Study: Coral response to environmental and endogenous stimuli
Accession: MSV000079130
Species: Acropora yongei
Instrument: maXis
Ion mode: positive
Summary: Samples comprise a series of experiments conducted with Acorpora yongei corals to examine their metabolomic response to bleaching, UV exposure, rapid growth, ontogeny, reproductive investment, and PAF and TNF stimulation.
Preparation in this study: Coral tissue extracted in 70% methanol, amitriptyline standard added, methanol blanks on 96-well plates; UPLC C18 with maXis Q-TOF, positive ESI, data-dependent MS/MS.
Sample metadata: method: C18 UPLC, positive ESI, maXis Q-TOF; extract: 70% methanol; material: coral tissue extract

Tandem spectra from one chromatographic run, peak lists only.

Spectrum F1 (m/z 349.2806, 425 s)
105.0725 : 11; 107.0912 : 11; 121.0774 : 11; 121.1066 : 14; 123.0826 : 100; 124.0828 : 10; 125.0645 : 11; 135.0807 : 32; 137.0940 : 19; 145.1046 : 10; 147.1181 : 27; 148.0925 : 11; 149.1374 : 12; 151.1108 : 11; 160.1267 : 10; 171.1099 : 10; 179.1436 : 62; 180.1468 : 18; 181.1515 : 12; 187.1158 : 13; 251.2051 : 12; 264.2198 : 13; 275.2014 : 20; 281.9035 : 12; 290.8922 : 10; 293.2128 : 52; 294.2201 : 24; 305.8829 : 12

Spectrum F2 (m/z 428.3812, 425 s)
111.1172 : 11; 155.0751 : 8; 169.0492 : 8; 188.9141 : 8; 226.9526 : 11; 238.0920 : 8; 283.1512 : 9; 286.1697 : 9; 293.0345 : 9; 302.8657 : 8; 304.0479 : 12; 316.8778 : 8; 330.9243 : 9; 352.8231 : 11; 354.8783 : 11; 356.8756 : 9; 367.1482 : 8; 368.3427 : 9; 369.1491 : 9; 369.3026 : 32; 381.1947 : 8; 385.0590 : 8; 391.3484 : 10; 400.8900 : 8; 412.1368 : 9; 413.2439 : 9; 426.3371 : 8; 428.3772 : 100

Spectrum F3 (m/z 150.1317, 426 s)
120.0827 : 21; 134.0981 : 43; 135.1060 : 100; 136.1084 : 13; 150.1281 : 12

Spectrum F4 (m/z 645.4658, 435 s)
104.1077 : 100; 105.0738 : 26; 106.1168 : 34; 132.1013 : 55; 137.0588 : 26; 167.0186 : 18; 195.0002 : 21; 242.9279 : 29; 253.1514 : 18; 326.8742 : 15; 414.2802 : 26; 432.3321 : 23; 453.2314 : 19; 464.3526 : 13; 467.3551 : 14; 496.3458 : 13; 499.2497 : 14; 504.7297 : 17; 527.7484 : 17; 530.7426 : 19; 545.3388 : 15; 547.7802 : 17; 552.7953 : 16; 556.7891 : 17; 635.7233 : 15; 641.0533 : 17; 641.3204 : 15; 641.4918 : 14

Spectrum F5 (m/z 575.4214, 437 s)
166.0532 : 12; 173.0259 : 17; 184.0791 : 15; 219.1212 : 14; 237.1930 : 14; 293.2456 : 11; 322.8786 : 18; 325.8787 : 19; 328.1279 : 12; 354.8593 : 14; 372.8979 : 11; 376.0211 : 16; 389.3193 : 16; 390.2997 : 11; 394.0378 : 13; 406.3232 : 15; 406.6562 : 14; 436.8547 : 28; 450.0134 : 16; 466.7707 : 12; 483.2435 : 20; 486.7936 : 12; 487.8085 : 12; 492.8410 : 13; 495.8100 : 14; 513.7751 : 14; 532.1379 : 18; 575.4177 : 100

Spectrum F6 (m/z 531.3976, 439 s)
104.1090 : 100; 123.0427 : 69; 152.0047 : 82; 154.0011 : 66; 171.0028 : 72; 197.0830 : 80; 245.1288 : 80; 249.1050 : 82; 251.1603 : 71; 292.8567 : 75; 294.8866 : 95; 319.2550 : 65; 321.1282 : 65; 348.9267 : 66; 366.9109 : 66; 369.2132 : 58; 385.4760 : 78; 398.7878 : 57; 416.8438 : 63; 424.8334 : 60; 443.3376 : 80; 450.8362 : 63; 452.7990 : 86; 470.8245 : 94; 483.3958 : 72; 485.1476 : 88; 528.3470 : 62; 529.3402 : 65

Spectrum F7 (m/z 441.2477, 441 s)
119.0884 : 78; 126.0254 : 74; 132.1046 : 76; 155.0328 : 88; 178.0220 : 57; 208.9460 : 94; 235.1224 : 88; 236.9263 : 79; 237.1132 : 67; 245.0761 : 83; 295.9507 : 69; 296.8655 : 92; 297.8642 : 88; 319.1920 : 100; 321.8564 : 71; 326.8780 : 71; 337.2009 : 68; 338.2114 : 67; 341.2045 : 61; 356.8375 : 62; 360.0137 : 54; 362.3890 : 78; 367.2011 : 56; 378.8277 : 56; 396.8433 : 62; 417.1694 : 58; 438.2614 : 71; 439.2494 : 62

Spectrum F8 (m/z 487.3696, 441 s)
104.1071 : 30; 108.0878 : 38; 158.9651 : 34; 177.1654 : 34; 191.0369 : 30; 210.9270 : 36; 211.0455 : 32; 232.0807 : 28; 302.8757 : 43; 330.9130 : 39; 350.8852 : 26; 352.8301 : 30; 362.8475 : 39; 367.1967 : 100; 368.2003 : 87; 370.8482 : 31; 374.8293 : 29; 380.0876 : 30; 385.2634 : 32; 403.2856 : 53; 407.2661 : 32; 407.7884 : 35; 414.8476 : 36; 420.1379 : 34; 431.0215 : 28; 448.2374 : 37; 466.2631 : 36; 471.3182 : 31

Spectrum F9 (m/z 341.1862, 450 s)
105.0008 : 33; 110.9757 : 100; 113.0619 : 32; 119.0190 : 30; 119.0854 : 80; 143.0074 : 37; 145.0279 : 32; 165.0238 : 43; 166.0315 : 45; 168.9068 : 42; 169.0853 : 35; 171.0320 : 37; 183.0438 : 42; 184.0440 : 33; 193.0536 : 83; 201.0452 : 31; 206.0647 : 41; 209.1001 : 34; 217.0258 : 32; 217.1900 : 32; 221.0905 : 41; 231.0694 : 50; 234.0882 : 38; 237.0459 : 32; 250.8738 : 30; 264.0967 : 36; 297.9984 : 35; 307.1789 : 39

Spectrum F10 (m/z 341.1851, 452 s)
105.0016 : 17; 105.0698 : 12; 111.9856 : 13; 117.0729 : 13; 119.0917 : 16; 136.9948 : 13; 145.0350 : 15; 145.0986 : 12; 158.0281 : 12; 159.0480 : 12; 162.9417 : 14; 165.0254 : 18; 169.9895 : 13; 171.0368 : 13; 179.0368 : 13; 184.0409 : 17; 196.9197 : 15; 198.0343 : 13; 205.0589 : 18; 208.0035 : 12; 210.0624 : 14; 214.9228 : 14; 218.9267 : 13; 233.0614 : 13; 233.0904 : 12; 242.0695 : 15; 276.8835 : 13; 341.1801 : 100

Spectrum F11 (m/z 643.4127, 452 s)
144.9295 : 7; 157.0215 : 11; 269.1887 : 6; 275.1708 : 7; 325.2165 : 13; 340.9987 : 6; 341.1273 : 9; 341.1798 : 100; 342.1808 : 29; 342.8460 : 7; 343.1868 : 10; 344.1812 : 10; 345.1714 : 10; 347.1999 : 8; 359.1994 : 7; 361.2269 : 6; 363.1660 : 10; 378.2469 : 9; 385.2811 : 6; 409.3050 : 10; 431.2736 : 7; 442.8689 : 9; 491.2559 : 9; 513.4094 : 7; 556.7471 : 9; 594.8064 : 7; 601.3378 : 6; 623.0621 : 6

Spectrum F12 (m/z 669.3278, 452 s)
97.9489 : 12; 104.1080 : 11; 184.0759 : 100; 185.0806 : 10; 186.0798 : 8; 197.0888 : 10; 215.1767 : 6; 230.0901 : 8; 241.0179 : 7; 249.1595 : 9; 250.9304 : 7; 265.1292 : 8; 289.1089 : 7; 332.1595 : 7; 347.1957 : 12; 411.2641 : 8; 442.8312 : 7; 450.8240 : 7; 452.7910 : 7; 464.1899 : 8; 466.3362 : 6; 517.2495 : 7; 553.3432 : 8; 607.3653 : 6; 654.3690 : 7; 666.3981 : 8; 666.5144 : 12; 667.5009 : 8

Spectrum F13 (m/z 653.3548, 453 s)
105.0746 : 15; 147.1180 : 12; 201.0903 : 11; 211.1092 : 12; 230.1053 : 13; 245.0999 : 13; 313.1958 : 13; 334.1904 : 11; 531.3274 : 20; 532.3201 : 11; 549.3325 : 22; 550.3280 : 11; 555.3349 : 10; 557.2990 : 18; 561.2878 : 16; 573.3431 : 9; 575.3123 : 100; 576.3155 : 34; 591.3493 : 27; 592.3604 : 13; 593.3251 : 59; 594.3256 : 28; 595.3168 : 18; 609.3596 : 31; 610.3615 : 10; 617.3185 : 11; 635.3359 : 57; 636.3394 : 21

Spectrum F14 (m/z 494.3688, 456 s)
124.0229 : 16; 125.1380 : 14; 149.1382 : 12; 155.0120 : 11; 185.0066 : 14; 197.0835 : 13; 206.0680 : 17; 220.9368 : 15; 221.2209 : 15; 280.8652 : 13; 322.3469 : 100; 322.3927 : 15; 323.3514 : 34; 324.3574 : 33; 336.8517 : 14; 340.3578 : 20; 341.3667 : 13; 366.1460 : 11; 368.9235 : 13; 370.8334 : 11; 372.2412 : 12; 394.1723 : 14; 420.3235 : 13; 421.3427 : 13; 427.1511 : 17; 476.3486 : 12; 477.3602 : 18; 492.2848 : 11

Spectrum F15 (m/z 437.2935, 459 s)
107.9718 : 19; 123.1178 : 13; 150.0261 : 16; 158.9875 : 14; 172.1575 : 20; 184.0869 : 13; 193.1218 : 13; 201.0278 : 15; 215.1034 : 14; 226.1731 : 14; 237.8888 : 14; 246.9017 : 26; 251.1161 : 13; 258.8988 : 14; 266.2804 : 17; 272.8742 : 15; 284.8877 : 14; 300.9181 : 13; 333.1863 : 16; 347.0740 : 15; 349.1983 : 49; 361.1431 : 15; 394.8748 : 14; 401.8378 : 14; 403.2821 : 100; 404.2846 : 25; 405.2857 : 15; 406.2421 : 19

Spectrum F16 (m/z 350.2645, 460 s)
103.0214 : 17; 111.9386 : 13; 112.0297 : 100; 114.0222 : 13; 121.0311 : 11; 131.0037 : 29; 134.9466 : 11; 149.0129 : 20; 167.0235 : 11; 185.1088 : 18; 214.9224 : 12; 223.0510 : 87; 231.1430 : 70; 232.0287 : 11; 233.1395 : 14; 237.0637 : 12; 240.2364 : 12; 248.9227 : 10; 249.1613 : 14; 250.9772 : 13; 280.9044 : 11; 282.9025 : 11; 295.1966 : 22; 306.8677 : 11; 309.9082 : 12; 313.2002 : 44; 313.2701 : 12; 332.2245 : 10

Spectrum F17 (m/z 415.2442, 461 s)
112.9948 : 13; 131.0041 : 21; 137.0167 : 12; 139.1119 : 13; 140.9582 : 13; 150.0504 : 13; 155.0310 : 12; 173.1354 : 12; 177.0071 : 12; 178.0084 : 13; 265.1319 : 12; 283.3311 : 11; 284.8809 : 13; 289.1120 : 13; 295.1947 : 100; 296.2025 : 13; 297.1839 : 12; 300.0383 : 12; 313.2046 : 99; 314.2104 : 12; 331.2160 : 99; 332.2203 : 34; 333.2145 : 14; 335.2285 : 15; 356.8669 : 11; 373.2428 : 12; 387.8354 : 12; 389.1926 : 11

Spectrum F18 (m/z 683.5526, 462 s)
135.0092 : 11; 184.0746 : 14; 244.1452 : 10; 300.8734 : 9; 321.2388 : 10; 352.1871 : 10; 353.1700 : 12; 353.2645 : 100; 353.3237 : 9; 354.1469 : 13; 354.2725 : 26; 355.2263 : 9; 355.2825 : 15; 356.2325 : 8; 356.3224 : 13; 399.1895 : 10; 419.8684 : 9; 466.8086 : 13; 478.8038 : 11; 479.2045 : 11; 504.7383 : 9; 510.8418 : 15; 558.7770 : 9; 571.1942 : 9; 598.3056 : 9; 616.7242 : 11; 625.7120 : 10; 627.4008 : 9

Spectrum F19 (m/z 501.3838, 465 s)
107.9701 : 13; 116.9913 : 14; 125.1336 : 10; 128.9535 : 18; 181.0944 : 18; 238.1136 : 13; 250.1307 : 13; 275.1316 : 13; 297.2604 : 12; 299.1997 : 13; 327.8687 : 11; 346.8378 : 10; 353.2644 : 12; 354.8634 : 14; 361.2879 : 10; 364.8638 : 11; 367.1483 : 13; 397.2444 : 11; 402.8809 : 11; 402.9648 : 10; 412.8159 : 13; 415.1807 : 13; 423.1749 : 13; 425.2284 : 10; 451.2220 : 10; 458.2923 : 13; 485.3417 : 26; 501.3770 : 100

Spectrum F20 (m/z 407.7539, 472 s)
97.9960 : 26; 99.0825 : 51; 105.0724 : 55; 119.0834 : 29; 121.0997 : 43; 123.1155 : 33; 135.1184 : 100; 145.1061 : 26; 147.1194 : 35; 171.1131 : 27; 175.1077 : 32; 175.1498 : 27; 187.1534 : 33; 189.1631 : 27; 194.1270 : 32; 205.1926 : 28; 238.1467 : 37; 245.1910 : 38; 253.1828 : 33; 278.0864 : 39; 280.1045 : 28; 297.2535 : 44; 300.1901 : 33; 315.2692 : 77; 343.1293 : 28; 351.1400 : 36; 359.2584 : 34; 405.2759 : 40

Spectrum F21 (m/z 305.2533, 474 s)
91.0541 : 38; 99.0490 : 20; 105.0716 : 72; 106.0717 : 18; 107.0891 : 70; 117.0734 : 33; 119.0867 : 48; 120.0889 : 27; 121.1031 : 48; 127.0821 : 19; 131.0882 : 61; 133.1029 : 44; 136.1213 : 19; 143.0874 : 29; 147.1175 : 100; 149.0994 : 20; 150.0994 : 27; 157.1028 : 23; 161.1346 : 49; 163.1485 : 24; 172.1211 : 31; 173.1315 : 21; 183.1109 : 19; 185.1359 : 25; 193.1260 : 27; 207.1404 : 23; 221.1563 : 23; 223.1665 : 32

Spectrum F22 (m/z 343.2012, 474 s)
107.0887 : 55; 110.9765 : 59; 111.0143 : 60; 111.9851 : 100; 119.0188 : 91; 140.9159 : 60; 152.0121 : 57; 153.0223 : 82; 159.0127 : 57; 163.0381 : 58; 166.0222 : 69; 167.0405 : 59; 171.0336 : 68; 175.1078 : 66; 177.0673 : 60; 178.0273 : 63; 183.0401 : 64; 183.0688 : 65; 209.0840 : 56; 212.0527 : 61; 220.0824 : 58; 223.0595 : 58; 247.1396 : 58; 257.0802 : 57; 269.1592 : 58; 281.1116 : 86; 288.0610 : 57; 321.0642 : 60

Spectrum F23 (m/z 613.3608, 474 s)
131.0863 : 21; 133.1015 : 50; 149.0979 : 38; 154.0975 : 22; 159.1145 : 26; 169.1022 : 24; 171.1178 : 21; 173.1337 : 32; 181.1047 : 38; 187.0746 : 24; 196.1221 : 27; 199.1479 : 21; 209.1296 : 28; 211.1510 : 61; 213.1696 : 24; 235.1406 : 24; 237.1645 : 31; 251.1323 : 40; 275.1783 : 29; 277.1970 : 22; 315.2151 : 22; 319.2060 : 46; 329.1501 : 24; 349.2086 : 25; 355.2094 : 28; 473.2635 : 21; 553.3309 : 100; 554.3372 : 26

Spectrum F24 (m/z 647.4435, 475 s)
153.0075 : 7; 175.1421 : 6; 183.1240 : 6; 184.0789 : 6; 214.1415 : 9; 223.1398 : 7; 225.1300 : 6; 237.1682 : 11; 251.1825 : 6; 253.1166 : 6; 280.9114 : 6; 287.1396 : 6; 293.2180 : 6; 302.1867 : 6; 319.2042 : 7; 326.1873 : 7; 343.1971 : 100; 343.3816 : 7; 344.1981 : 43; 345.2010 : 9; 361.2070 : 20; 381.0930 : 7; 390.1793 : 6; 416.8685 : 6; 435.1795 : 8; 504.7743 : 6; 513.2513 : 8; 574.7863 : 7

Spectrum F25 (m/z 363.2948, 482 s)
95.0874 : 6; 102.9589 : 5; 107.0866 : 8; 109.0631 : 8; 111.0897 : 5; 119.0864 : 9; 123.0800 : 22; 123.1175 : 4; 135.0786 : 6; 143.0857 : 6; 147.1226 : 7; 167.1420 : 7; 179.1439 : 100; 180.1477 : 11; 193.1604 : 6; 204.9692 : 5; 226.8801 : 5; 233.1888 : 7; 242.9247 : 4; 276.1982 : 5; 278.8671 : 4; 280.9247 : 4; 285.1701 : 4; 307.2302 : 4; 308.2292 : 4; 331.2713 : 9; 332.2645 : 5; 363.2937 : 7

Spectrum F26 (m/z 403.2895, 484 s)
104.1113 : 14; 105.0740 : 11; 158.9678 : 11; 162.9494 : 17; 179.1452 : 19; 180.9604 : 11; 184.0840 : 15; 215.1302 : 18; 229.8820 : 16; 248.2080 : 12; 258.8802 : 13; 315.8087 : 14; 322.1103 : 17; 332.8893 : 10; 340.2093 : 15; 341.1789 : 43; 342.1781 : 11; 359.1913 : 16; 360.1888 : 11; 362.1772 : 13; 363.2911 : 33; 364.2957 : 19; 365.3123 : 10; 371.2588 : 10; 385.2721 : 88; 386.2728 : 100; 387.2632 : 11; 403.2905 : 30

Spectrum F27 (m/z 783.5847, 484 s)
385.2724 : 10; 403.2825 : 100; 404.2872 : 19; 405.2880 : 4

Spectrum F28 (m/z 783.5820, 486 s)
141.1311 : 11; 149.1283 : 12; 193.0890 : 12; 216.0330 : 7; 226.9494 : 13; 308.8833 : 10; 385.2737 : 15; 400.0414 : 7; 403.2824 : 100; 404.2892 : 57; 406.2429 : 9; 406.2870 : 9; 415.9430 : 6; 496.7764 : 10; 504.7749 : 9; 510.9011 : 8; 530.7936 : 9; 541.0026 : 7; 624.1856 : 13; 654.2574 : 8; 654.7003 : 8; 665.7045 : 10; 704.8409 : 8; 706.2470 : 7; 725.4473 : 10; 738.3310 : 6; 780.5011 : 10; 781.6200 : 7

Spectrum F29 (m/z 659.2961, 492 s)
129.0574 : 5; 146.1036 : 6; 195.1771 : 5; 223.1312 : 7; 226.2635 : 7; 237.1563 : 5; 242.9035 : 5; 303.2329 : 7; 318.3070 : 5; 325.2612 : 4; 326.2202 : 5; 329.2321 : 7; 330.2078 : 5; 368.8546 : 6; 381.3061 : 9; 385.2346 : 7; 385.3112 : 8; 391.1476 : 6; 394.8626 : 6; 408.9190 : 7; 413.2526 : 6; 416.8082 : 5; 437.8704 : 5; 555.7949 : 5; 559.7759 : 4; 594.8459 : 5; 657.6115 : 5; 659.2878 : 100

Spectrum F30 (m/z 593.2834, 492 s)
120.9657 : 8; 208.0124 : 9; 226.9435 : 10; 253.0600 : 9; 263.1242 : 15; 277.1024 : 14; 279.1367 : 10; 300.2599 : 9; 301.2090 : 11; 303.1393 : 10; 319.1811 : 11; 333.2344 : 8; 337.3011 : 10; 362.3023 : 12; 377.2649 : 9; 395.2991 : 9; 405.2850 : 12; 412.9330 : 10; 441.3086 : 9; 455.8287 : 9; 502.8365 : 8; 533.2653 : 16; 534.2660 : 10; 534.3348 : 9; 546.4649 : 11; 591.1966 : 8; 591.4288 : 13; 593.2753 : 100
